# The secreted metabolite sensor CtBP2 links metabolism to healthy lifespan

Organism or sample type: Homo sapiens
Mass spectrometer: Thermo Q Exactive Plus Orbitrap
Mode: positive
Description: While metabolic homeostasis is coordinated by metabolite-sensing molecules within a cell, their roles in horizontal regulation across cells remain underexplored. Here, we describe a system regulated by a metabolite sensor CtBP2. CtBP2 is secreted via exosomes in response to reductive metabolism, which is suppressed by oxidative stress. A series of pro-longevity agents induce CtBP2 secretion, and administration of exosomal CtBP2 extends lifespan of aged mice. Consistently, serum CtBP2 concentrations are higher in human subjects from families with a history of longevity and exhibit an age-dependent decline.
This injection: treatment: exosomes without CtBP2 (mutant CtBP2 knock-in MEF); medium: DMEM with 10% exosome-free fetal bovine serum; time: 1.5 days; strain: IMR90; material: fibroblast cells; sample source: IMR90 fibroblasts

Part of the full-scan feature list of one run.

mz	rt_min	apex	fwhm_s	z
132.958	11.40	2.1e4	13	-
385.090	11.40	1.6e4	5	1
193.049	11.41	1.3e4	6	-
168.979	11.43	9.2e4	3	-
164.984	11.43	6.4e4	2	-
182.995	11.43	2.6e4	5	-
196.003	11.43	1.4e4	3	-
178.963	11.43	1.3e4	3	-
496.195	11.43	1.4e4	5	2
478.185	11.44	2.0e4	6	1
141.091	11.44	1.6e4	7	-
533.706	11.45	6.8e4	6	2
496.687	11.47	2.9e4	5	2
540.713	11.47	1.6e4	7	2
400.145	11.49	8.5e4	6	1
132.958	11.49	4.1e4	4	-
238.038	11.50	6.8e4	11	-
141.091	11.53	1.3e4	3	-
548.711	11.56	2.0e4	6	2
554.729	11.56	2.0e4	6	2
555.718	11.56	1.9e4	6	2
561.737	11.58	2.6e4	6	2
541.703	11.62	1.8e4	7	2
562.216	11.62	1.5e4	8	1
132.958	11.65	2.3e4	6	-
489.679	11.66	2.9e4	6	1
569.716	11.67	3.0e4	6	2
133.080	11.69	3.6e4	19	-
141.091	11.70	1.5e4	15	-
562.726	11.73	1.5e4	6	2
249.155	11.73	1.4e4	19	-
118.086	11.74	1.2e5	8	-
328.138	11.75	1.9e4	6	1
344.133	11.75	1.6e4	6	1
309.129	11.75	1.1e5	6	1
113.060	11.77	1.3e4	25	-
87.080	11.78	3.8e4	46	-
169.086	11.78	1.2e4	15	-
569.734	11.79	1.5e4	5	2
90.055	11.80	1.4e4	434	-
137.029	11.82	2.3e4	3	1
156.042	11.82	1.6e4	3	-
469.105	11.84	1.4e4	8	1
562.708	11.86	1.8e4	6	2
141.091	11.87	1.5e4	5	-
622.729	11.87	1.4e4	6	2
310.113	11.88	1.4e5	6	1
168.979	11.88	9.8e4	3	1
136.953	11.88	2.9e4	3	-
122.974	11.88	2.1e4	3	-
184.995	11.88	2.1e4	3	-
196.974	11.88	2.0e4	3	-
182.958	11.88	1.8e4	3	-
164.948	11.88	1.7e4	3	-
90.948	11.88	1.7e4	3	-
163.977	11.88	1.4e4	19	-
118.942	11.88	1.4e4	3	-
178.963	11.88	1.3e4	3	-
164.984	11.89	5.7e4	3	-
182.995	11.89	2.3e4	3	-
65.060	11.93	1.1e5	20	-
132.958	11.94	5.3e4	4	-
642.763	11.94	1.3e4	6	2
118.086	11.95	1.3e5	15	-
141.091	11.98	1.4e4	7	-
132.958	12.01	3.9e4	2	-
141.091	12.03	1.6e4	4	-
499.116	12.06	1.4e4	8	1
532.187	12.07	1.3e5	5	1
381.100	12.07	4.6e4	11	2
141.091	12.07	1.7e4	3	-
168.979	12.09	1.2e5	2	1
164.984	12.09	8.3e4	2	1
132.958	12.09	4.0e4	2	-
136.953	12.09	3.6e4	3	-
182.995	12.09	3.0e4	3	-
180.979	12.09	2.9e4	3	-
196.974	12.09	2.6e4	2	-
184.995	12.09	2.1e4	2	-
182.958	12.09	2.0e4	3	-
148.973	12.09	1.9e4	2	-
164.948	12.09	1.9e4	3	-
162.969	12.09	1.8e4	2	-
152.969	12.09	1.8e4	4	-
90.948	12.09	1.6e4	2	-
154.963	12.09	1.4e4	2	-
178.964	12.09	1.3e4	3	-
118.942	12.09	1.3e4	3	-
141.091	12.11	1.6e4	2	-
118.086	12.12	1.2e5	4	-
69.113	12.13	5.0e4	56	-
282.118	12.20	3.3e4	8	1
192.050	12.20	1.8e4	10	-
168.979	12.20	1.2e5	3	1
164.984	12.20	8.6e4	2	-
182.995	12.20	3.3e4	2	-
184.995	12.20	2.8e4	3	-
196.974	12.20	2.7e4	3	-
178.963	12.20	1.4e4	6	-
172.975	12.20	1.3e4	3	-
